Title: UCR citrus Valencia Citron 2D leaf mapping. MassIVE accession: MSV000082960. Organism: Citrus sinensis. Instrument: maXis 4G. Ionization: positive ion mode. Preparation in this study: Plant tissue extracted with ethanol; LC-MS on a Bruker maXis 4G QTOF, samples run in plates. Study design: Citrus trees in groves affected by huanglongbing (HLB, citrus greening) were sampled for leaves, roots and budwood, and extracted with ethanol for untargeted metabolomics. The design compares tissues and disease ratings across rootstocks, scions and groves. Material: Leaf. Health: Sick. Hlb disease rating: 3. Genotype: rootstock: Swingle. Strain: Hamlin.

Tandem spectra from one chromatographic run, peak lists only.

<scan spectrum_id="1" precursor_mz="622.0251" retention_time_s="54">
<mzs>212.918 223.996 229.914 247.930 250.839 286.943 291.925 324.207 331.946 351.956 352.944 373.976 393.973 402.054 447.863 477.971 494.857 495.999 500.336 508.308 526.906 527.456 540.012 542.400 553.257 558.012 599.540 622.028</mzs>
<intensities>56 58 43 87 52 54 64 54 58 54 70 58 110 48 62 114 46 48 52 48 62 52 178 58 64 62 48 999</intensities>
</scan>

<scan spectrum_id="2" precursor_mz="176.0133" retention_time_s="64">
<mzs>106.995 116.928 122.018 125.000 134.976 138.962 143.962 148.974 150.018 156.958 158.002 172.953 176.014</mzs>
<intensities>473 508 491 298 438 561 561 333 789 263 561 421 999</intensities>
</scan>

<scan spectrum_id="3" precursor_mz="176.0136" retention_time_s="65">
<mzs>84.947 125.003 131.013 135.944 153.007 156.932 157.935 157.965 158.964 159.964 166.979 176.014</mzs>
<intensities>477 432 522 500 500 500 522 432 909 568 363 999</intensities>
</scan>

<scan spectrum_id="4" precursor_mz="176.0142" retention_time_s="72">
<mzs>84.960 96.993 121.029 132.039 148.090 151.045 152.981 157.970 158.001 160.078 167.025 170.970 176.018</mzs>
<intensities>641 320 358 396 377 490 207 622 999 339 415 547 980</intensities>
</scan>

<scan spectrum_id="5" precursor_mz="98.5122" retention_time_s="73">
<mzs>86.999 96.007</mzs>
<intensities>999 795</intensities>
</scan>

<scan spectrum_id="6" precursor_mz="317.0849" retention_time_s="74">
<mzs>81.036 105.032 121.027 149.062 150.065 180.065 181.999 195.061 198.987 212.921 212.988 219.017 231.085 270.055 272.329 273.090 273.976 276.905 280.891 284.056 291.976 294.906 300.936 307.696 307.892 312.898 315.075 317.086</mzs>
<intensities>45 45 36 337 109 45 55 39 43 36 52 32 36 37 48 62 46 46 53 45 41 36 36 45 64 48 66 999</intensities>
</scan>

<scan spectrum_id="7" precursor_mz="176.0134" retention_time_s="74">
<mzs>98.976 106.963 106.992 109.028 116.974 132.038 137.029 138.949 149.006 150.001 156.961 158.006 159.001 163.046 163.969 166.989 176.013</mzs>
<intensities>512 560 804 487 707 512 878 536 463 585 560 414 439 658 390 926 999</intensities>
</scan>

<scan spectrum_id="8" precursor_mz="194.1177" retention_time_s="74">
<mzs>107.048 135.045 161.034 170.039 194.114</mzs>
<intensities>99 528 198 110 999</intensities>
</scan>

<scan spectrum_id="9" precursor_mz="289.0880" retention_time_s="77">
<mzs>84.963 113.063 144.044 156.980 161.039 175.073 180.948 182.963 204.032 211.014 212.195 216.037 219.946 222.072 224.974 226.062 238.039 243.042 251.071 266.081 267.002 269.086 271.051 272.900 273.918 285.013 287.105 289.089</mzs>
<intensities>51 47 57 36 40 32 55 49 38 49 47 51 34 61 44 55 38 166 115 44 85 69 44 30 63 67 32 999</intensities>
</scan>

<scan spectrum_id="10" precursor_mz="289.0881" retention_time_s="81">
<mzs>129.020 138.171 139.898 150.989 151.005 154.027 154.087 158.989 166.082 168.077 168.919 175.039 184.971 216.054 226.909 228.895 229.088 230.929 235.950 237.911 243.026 247.799 264.910 266.923 271.081 279.092 283.088 285.005</mzs>
<intensities>241 301 205 265 229 337 277 181 265 253 361 385 241 734 349 373 999 325 325 205 241 361 542 409 409 397 132 710</intensities>
</scan>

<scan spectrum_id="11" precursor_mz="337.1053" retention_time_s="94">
<mzs>75.037 105.034 119.087 132.961 141.953 175.108 178.058 205.054 229.090 229.919 245.075 258.902 263.086 276.909 280.871 291.920 294.900 296.892 297.831 312.928 316.095 317.106 317.940 331.923 332.897 333.284 334.871 337.103</mzs>
<intensities>36 36 22 32 44 36 73 43 38 40 30 62 40 32 25 33 32 22 38 160 22 33 25 30 46 30 43 999</intensities>
</scan>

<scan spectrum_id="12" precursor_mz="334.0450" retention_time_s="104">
<mzs>89.021 95.049 101.025 105.033 106.037 123.041 129.019 148.036 149.058 150.992 160.989 177.006 178.999 202.985 205.013 211.026 215.020 239.018 267.001 267.053 279.050 280.892 294.917 297.062 299.103 314.095 315.069 326.925</mzs>
<intensities>48 107 45 999 142 52 62 42 97 40 55 43 73 48 55 38 62 62 67 47 172 47 48 242 40 47 67 50</intensities>
</scan>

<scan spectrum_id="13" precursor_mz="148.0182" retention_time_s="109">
<mzs>104.010 119.047 120.024 124.012 130.007 141.985 142.024 148.020</mzs>
<intensities>109 159 150 91 64 82 104 999</intensities>
</scan>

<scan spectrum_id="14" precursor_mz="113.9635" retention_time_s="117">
<mzs>90.003 90.948 108.933 108.958 111.014 113.964</mzs>
<intensities>127 404 95 154 141 999</intensities>
</scan>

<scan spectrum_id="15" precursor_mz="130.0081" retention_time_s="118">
<mzs>84.083 86.018 96.997 102.014 106.996 118.971 120.020 127.018 130.007</mzs>
<intensities>272 379 318 182 454 303 272 575 999</intensities>
</scan>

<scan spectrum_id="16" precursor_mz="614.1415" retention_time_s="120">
<mzs>325.070 337.076 361.065 371.043 381.027 391.082 399.038 405.048 411.044 429.040 441.049 447.068 453.044 457.116 459.052 479.092 497.109 501.072 531.072 532.098 563.110 577.157 581.138 595.168 596.163 599.140 600.146 614.141</mzs>
<intensities>347 240 173 225 247 203 317 170 324 280 313 251 188 262 210 199 306 184 170 184 243 332 343 597 173 999 269 582</intensities>
</scan>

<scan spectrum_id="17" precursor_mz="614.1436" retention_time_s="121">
<mzs>85.031 141.057 151.041 152.040 177.055 219.015 230.039 250.011 273.036 282.123 297.069 343.101 361.081 383.988 397.093 398.409 405.056 451.490 463.137 464.052 466.051 481.132 527.113 563.130 595.171 599.145 600.145 603.510</mzs>
<intensities>360 407 476 314 871 337 407 314 383 418 372 511 349 314 360 383 314 349 337 372 407 627 383 360 441 999 407 383</intensities>
</scan>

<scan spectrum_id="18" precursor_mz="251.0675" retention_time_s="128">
<mzs>119.073 120.080 121.082 145.027 146.061 173.927 175.038 188.072 193.074 193.191 205.031 206.051 206.082 207.081 208.817 211.027 211.104 212.919 220.015 226.937 227.100 229.927 234.077 234.952 251.066</mzs>
<intensities>52 259 65 54 104 88 104 254 85 54 52 85 999 142 31 54 49 75 41 49 54 65 49 254 106</intensities>
</scan>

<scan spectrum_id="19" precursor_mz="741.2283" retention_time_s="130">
<mzs>163.145 166.036 247.053 250.053 271.059 272.064 273.061 332.965 333.029 342.303 418.086 433.114 434.112 434.484 446.815 451.016 465.839 477.672 494.926 506.105 510.782 541.447 595.164 596.151 596.197 721.285 738.252 741.232</mzs>
<intensities>70 89 58 66 999 259 58 79 62 58 68 452 135 64 68 58 68 87 87 73 106 83 417 62 93 62 91 537</intensities>
</scan>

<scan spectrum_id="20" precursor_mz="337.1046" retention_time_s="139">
<mzs>85.031 87.008 91.053 99.025 127.039 128.046 129.014 149.131 158.998 174.981 187.009 189.054 200.077 213.020 223.036 224.058 231.061 238.073 243.132 271.282 271.908 294.916 296.912 300.128 311.022 316.109 326.058 337.103</mzs>
<intensities>68 61 169 61 128 47 44 40 95 53 42 68 40 40 60 42 40 77 42 40 63 47 54 47 42 53 42 999</intensities>
</scan>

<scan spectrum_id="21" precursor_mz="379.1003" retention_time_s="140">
<mzs>154.197 180.039 185.023 206.011 218.064 222.084 258.112 259.121 274.180 301.009 308.905 309.067 310.895 311.040 314.853 326.069 332.926 335.106 337.900 343.085 349.213 359.189 359.877 367.849 370.083 372.871 376.264 379.100</mzs>
<intensities>56 52 59 69 74 87 46 69 43 46 67 50 56 56 48 143 74 76 43 48 50 41 59 46 104 69 80 999</intensities>
</scan>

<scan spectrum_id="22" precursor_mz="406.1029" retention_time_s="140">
<mzs>85.030 146.058 153.016 179.002 197.087 198.013 215.110 249.984 253.008 255.036 264.056 280.859 309.066 311.870 313.071 317.858 323.080 325.079 332.066 333.074 360.050 362.864 377.055 377.087 386.162 389.095 395.064 406.101</mzs>
<intensities>333 126 181 103 107 103 84 84 87 84 100 84 100 87 103 100 103 181 103 378 149 94 116 107 91 87 352 999</intensities>
</scan>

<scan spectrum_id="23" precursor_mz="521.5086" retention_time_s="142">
<mzs>89.061 121.065 147.042 152.086 152.109 154.128 158.035 175.039 176.864 189.061 191.112 200.080 207.065 208.078 339.684 351.106 352.107 369.113 395.489 405.080 438.119 442.478 498.491 507.495 508.012 510.515 516.505 519.008</mzs>
<intensities>64 376 109 114 538 71 76 281 67 78 69 67 999 128 90 81 86 128 188 67 69 138 212 307 107 69 147 164</intensities>
</scan>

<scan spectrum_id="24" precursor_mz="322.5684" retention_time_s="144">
<mzs>97.028 98.061 116.986 188.021 201.011 209.026 215.033 218.029 221.032 236.038 237.032 239.102 245.034 254.047 271.058 271.094 273.048 281.079 284.064 293.050 297.076 299.084 302.059 311.063 312.067 313.068 320.067 321.062</mzs>
<intensities>92 98 80 100 92 178 86 83 100 89 98 80 149 299 155 89 129 109 89 152 115 121 135 442 89 224 999 155</intensities>
</scan>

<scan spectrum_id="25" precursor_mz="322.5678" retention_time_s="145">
<mzs>98.975 112.991 149.009 154.021 158.994 163.043 164.049 177.006 194.021 200.023 209.028 218.035 231.019 233.014 234.988 251.040 254.046 260.041 272.063 281.079 295.062 299.045 299.909 311.057 313.069 314.073 320.068 321.063</mzs>
<intensities>247 134 129 134 208 129 129 119 143 139 153 168 168 119 148 119 198 148 148 396 139 139 143 163 999 168 599 242</intensities>
</scan>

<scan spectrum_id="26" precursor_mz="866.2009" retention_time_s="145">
<mzs>158.990 283.020 284.100 313.069 314.071 323.022 323.930 351.017 366.081 390.058 398.971 433.049 433.115 439.121 449.213 491.994 531.520 541.040 552.595 565.106 565.152 566.148 588.804 596.620 657.166 683.326 760.026 864.217</mzs>
<intensities>119 128 164 128 146 128 128 110 141 132 119 114 333 187 119 164 137 155 128 114 999 150 119 119 114 123 132 119</intensities>
</scan>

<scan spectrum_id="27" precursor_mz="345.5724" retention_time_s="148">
<mzs>75.094 85.009 97.030 121.063 127.039 150.060 179.022 207.063 246.045 261.183 270.038 281.048 283.034 294.998 296.015 300.904 300.948 303.050 304.055 321.995 323.072 324.973 325.079 326.077 332.054 334.065 335.071 340.968</mzs>
<intensities>41 42 63 49 52 39 48 48 51 39 114 73 52 41 44 42 42 162 45 53 55 52 45 45 55 999 87 53</intensities>
</scan>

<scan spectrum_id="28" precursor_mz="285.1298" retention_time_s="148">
<mzs>136.007 218.026 220.871 220.901 229.878 234.954 243.017 244.937 245.019 247.068 251.909 252.974 261.893 263.901 266.150 281.876 285.131</mzs>
<intensities>48 61 61 41 56 28 41 112 46 36 74 99 66 76 64 56 999</intensities>
</scan>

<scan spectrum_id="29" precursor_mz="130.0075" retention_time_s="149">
<mzs>78.996 97.007 104.025 106.992 108.040 120.018 122.028 127.014 130.007</mzs>
<intensities>586 293 174 449 229 165 247 605 999</intensities>
</scan>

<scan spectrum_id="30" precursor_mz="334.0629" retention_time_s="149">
<mzs>103.039 137.000 149.060 150.066 171.102 172.111 189.008 191.067 192.882 197.093 201.047 218.975 237.034 247.069 256.233 273.015 277.069 279.028 287.054 288.054 291.062 294.910 299.920 303.031 313.087 323.036 331.883 334.060</mzs>
<intensities>155 143 999 125 113 161 172 202 155 155 131 172 190 155 95 95 178 101 470 208 178 155 107 107 250 125 155 399</intensities>
</scan>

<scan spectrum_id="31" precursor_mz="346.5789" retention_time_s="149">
<mzs>85.031 143.001 145.033 165.062 177.060 179.022 207.061 208.011 221.032 237.031 245.034 248.042 251.044 257.054 262.956 287.053 288.061 289.063 291.018 303.792 305.975 315.068 325.989 326.062 331.014 334.060 335.057 336.065</mzs>
<intensities>89 92 146 92 76 99 86 92 150 92 80 92 99 92 80 999 111 134 156 121 95 80 95 344 95 216 92 95</intensities>
</scan>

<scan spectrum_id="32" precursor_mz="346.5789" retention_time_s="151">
<mzs>111.982 118.039 145.026 177.052 185.014 186.024 216.031 217.984 244.174 245.007 250.970 253.031 255.049 260.926 269.043 276.863 285.052 287.055 288.047 291.017 295.082 297.004 301.678 313.085 317.060 326.077 334.057 335.064</mzs>
<intensities>106 150 110 154 128 154 101 101 114 106 97 119 132 167 185 97 106 999 202 97 123 114 119 114 128 180 128 220</intensities>
</scan>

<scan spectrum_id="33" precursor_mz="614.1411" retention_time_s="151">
<mzs>153.018 177.053 204.985 207.065 287.055 288.058 289.059 303.057 303.084 304.053 343.009 361.028 368.965 374.094 379.038 395.143 449.109 451.101 460.089 465.104 465.133 476.988 518.060 559.247 591.080 595.161 611.184 614.147</mzs>
<intensities>47 39 33 45 999 145 45 91 61 59 120 230 33 37 183 33 230 40 91 37 34 38 36 35 38 230 39 296</intensities>
</scan>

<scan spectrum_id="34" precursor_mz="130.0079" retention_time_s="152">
<mzs>88.976 97.007 98.966 106.986 116.977 120.022 122.018 125.005 130.006</mzs>
<intensities>447 999 289 657 276 631 250 342 776</intensities>
</scan>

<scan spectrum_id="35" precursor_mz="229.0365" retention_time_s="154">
<mzs>74.957 105.030 122.018 127.044 131.050 133.097 147.047 155.086 157.086 159.024 159.045 170.070 173.004 173.053 173.092 175.038 183.090 186.035 187.041 188.077 189.059 209.974 211.076 213.054 214.065 222.909 227.022 227.072</mzs>
<intensities>235 329 388 376 247 270 223 541 282 247 411 270 306 364 212 999 223 411 775 259 329 282 294 494 212 576 400 517</intensities>
</scan>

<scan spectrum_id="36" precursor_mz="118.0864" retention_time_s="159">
<mzs>97.993 118.085</mzs>
<intensities>86 999</intensities>
</scan>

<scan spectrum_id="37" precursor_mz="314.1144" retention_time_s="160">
<mzs>105.038 139.076 149.060 156.018 164.980 169.089 176.994 177.054 193.067 201.162 212.924 213.008 220.066 230.082 234.986 244.019 245.113 255.175 263.004 265.086 272.710 273.882 280.104 281.112 287.319 301.063 303.045 309.188</mzs>
<intensities>93 118 999 99 80 93 77 67 70 83 73 86 83 83 102 80 80 80 102 96 67 112 140 89 67 73 67 89</intensities>
</scan>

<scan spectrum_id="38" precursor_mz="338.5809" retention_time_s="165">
<mzs>85.027 119.046 124.991 134.947 153.017 158.994 179.020 188.996 189.024 203.031 215.007 215.040 225.042 234.984 236.986 237.028 269.918 270.059 271.061 295.071 296.101 297.110 300.915 304.031 309.061 310.375 318.077 323.042</mzs>
<intensities>62 72 48 69 52 95 62 62 55 114 67 55 64 105 76 52 69 60 999 74 64 64 64 57 136 76 107 57</intensities>
</scan>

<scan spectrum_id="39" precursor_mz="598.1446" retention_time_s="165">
<mzs>85.027 271.061 272.064 327.014 337.105 338.112 345.029 346.033 363.036 364.043 433.111 434.117 444.102 579.171 580.174 598.141</mzs>
<intensities>37 999 143 45 53 31 313 43 245 51 250 88 60 197 57 170</intensities>
</scan>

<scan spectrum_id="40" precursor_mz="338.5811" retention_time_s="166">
<mzs>124.980 168.995 169.120 177.054 185.091 200.984 204.069 208.022 214.936 216.091 240.023 262.174 271.033 271.064 272.061 294.887 295.905 296.913 301.050 307.067 309.065 318.071 319.068 323.058 325.114 326.074 327.064 337.009</mzs>
<intensities>289 322 311 566 333 500 355 266 277 289 300 300 400 999 644 322 266 289 910 311 522 732 355 266 433 300 511 333</intensities>
</scan>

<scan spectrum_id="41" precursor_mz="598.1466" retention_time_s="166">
<mzs>85.028 151.036 271.059 272.062 275.331 287.048 289.068 290.071 317.230 329.109 331.102 337.102 343.083 345.026 346.031 363.042 368.057 381.956 433.117 435.153 449.101 460.885 559.161 579.167 595.161 595.301 596.155 598.139</mzs>
<intensities>285 167 999 122 149 289 262 136 149 136 176 457 167 190 127 321 122 149 194 131 158 185 127 357 285 163 176 203</intensities>
</scan>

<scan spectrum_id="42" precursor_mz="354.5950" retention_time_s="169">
<mzs>85.029 145.030 149.015 153.017 173.908 177.054 199.030 200.983 201.010 203.022 219.015 237.028 240.047 242.034 275.027 301.070 302.073 303.046 303.084 304.088 325.078 326.075 329.057 334.082 335.078 335.108 343.087 344.082</mzs>
<intensities>135 82 90 347 68 263 70 64 154 92 144 209 66 66 64 160 74 68 560 127 999 103 66 701 72 111 909 113</intensities>
</scan>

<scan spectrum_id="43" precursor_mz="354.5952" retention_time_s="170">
<mzs>86.975 120.118 153.019 154.021 161.022 171.004 177.055 178.064 182.995 201.004 217.995 219.015 223.003 223.056 233.080 237.032 267.037 288.007 302.086 303.084 305.088 325.077 325.286 334.049 334.083 334.745 341.211 343.083</mzs>
<intensities>91 104 435 110 85 99 160 88 163 93 83 246 110 85 85 160 115 104 104 999 93 473 102 85 342 104 96 692</intensities>
</scan>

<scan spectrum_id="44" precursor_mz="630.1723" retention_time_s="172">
<mzs>85.028 129.054 147.064 153.019 177.054 301.071 302.069 303.086 304.090 316.070 325.068 331.105 345.098 359.046 377.056 395.063 396.066 449.144 465.137 466.131 475.110 476.118 477.123 483.115 521.094 609.178 611.198 630.173</mzs>
<intensities>145 64 113 233 158 217 48 984 176 47 55 72 78 75 201 118 62 173 112 48 81 417 95 42 85 51 184 999</intensities>
</scan>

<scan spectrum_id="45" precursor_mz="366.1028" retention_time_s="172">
<mzs>85.029 119.048 124.991 143.001 147.042 153.018 170.996 175.041 177.055 179.038 182.999 203.022 207.065 219.018 237.027 258.053 286.049 301.071 302.080 303.087 304.087 325.078 333.075 334.081 343.087 344.091 345.083 351.103</mzs>
<intensities>70 72 117 128 58 331 88 243 175 81 66 102 701 237 101 70 131 483 138 630 83 809 191 725 999 78 81 100</intensities>
</scan>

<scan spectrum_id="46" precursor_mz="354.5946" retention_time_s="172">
<mzs>123.114 137.062 145.062 152.983 175.023 177.054 178.055 187.042 201.008 203.021 222.029 233.965 258.049 285.004 286.047 287.042 301.070 302.066 305.068 320.393 324.013 324.042 324.070 333.070 342.077 343.084 347.061 351.042</mzs>
<intensities>117 138 117 108 134 221 130 151 130 138 108 121 255 169 493 199 999 151 151 112 125 125 121 380 307 471 112 112</intensities>
</scan>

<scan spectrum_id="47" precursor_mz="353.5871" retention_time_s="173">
<mzs>85.028 110.976 131.007 140.027 142.999 147.042 153.014 186.991 199.997 203.025 230.931 235.016 248.981 255.039 258.049 259.996 290.972 293.164 298.940 301.070 302.074 303.090 308.929 317.105 324.077 333.077 342.070 343.079</mzs>
<intensities>95 81 128 88 64 91 84 98 74 169 81 101 95 95 71 169 88 98 101 999 186 138 71 78 132 172 81 74</intensities>
</scan>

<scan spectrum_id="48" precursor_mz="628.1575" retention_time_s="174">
<mzs>85.028 151.115 159.002 177.055 219.104 286.046 295.992 301.070 302.073 303.088 323.044 323.251 331.104 339.009 360.012 375.040 376.039 393.053 443.112 450.146 463.130 464.132 465.140 609.176 609.250 610.188 621.204 628.149</mzs>
<intensities>71 61 61 138 139 242 45 999 173 211 71 54 92 48 95 228 52 339 52 54 277 55 58 184 46 67 55 165</intensities>
</scan>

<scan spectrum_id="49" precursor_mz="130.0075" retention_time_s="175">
<mzs>78.999 84.078 88.914 88.954 107.043 116.007 120.025 130.007</mzs>
<intensities>495 200 228 152 380 342 162 999</intensities>
</scan>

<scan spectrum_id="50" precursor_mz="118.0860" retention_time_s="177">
<mzs>99.986 118.085</mzs>
<intensities>60 999</intensities>
</scan>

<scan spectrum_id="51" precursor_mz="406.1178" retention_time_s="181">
<mzs>148.008 161.015 179.022 207.073 251.092 253.111 259.045 261.080 269.079 269.108 279.091 280.091 281.090 292.907 297.100 298.107 315.109 339.137 383.101 384.099 384.396 385.240 400.175 404.100</mzs>
<intensities>33 43 40 33 42 175 39 70 40 82 519 49 44 31 999 106 157 36 308 79 32 36 31 36</intensities>
</scan>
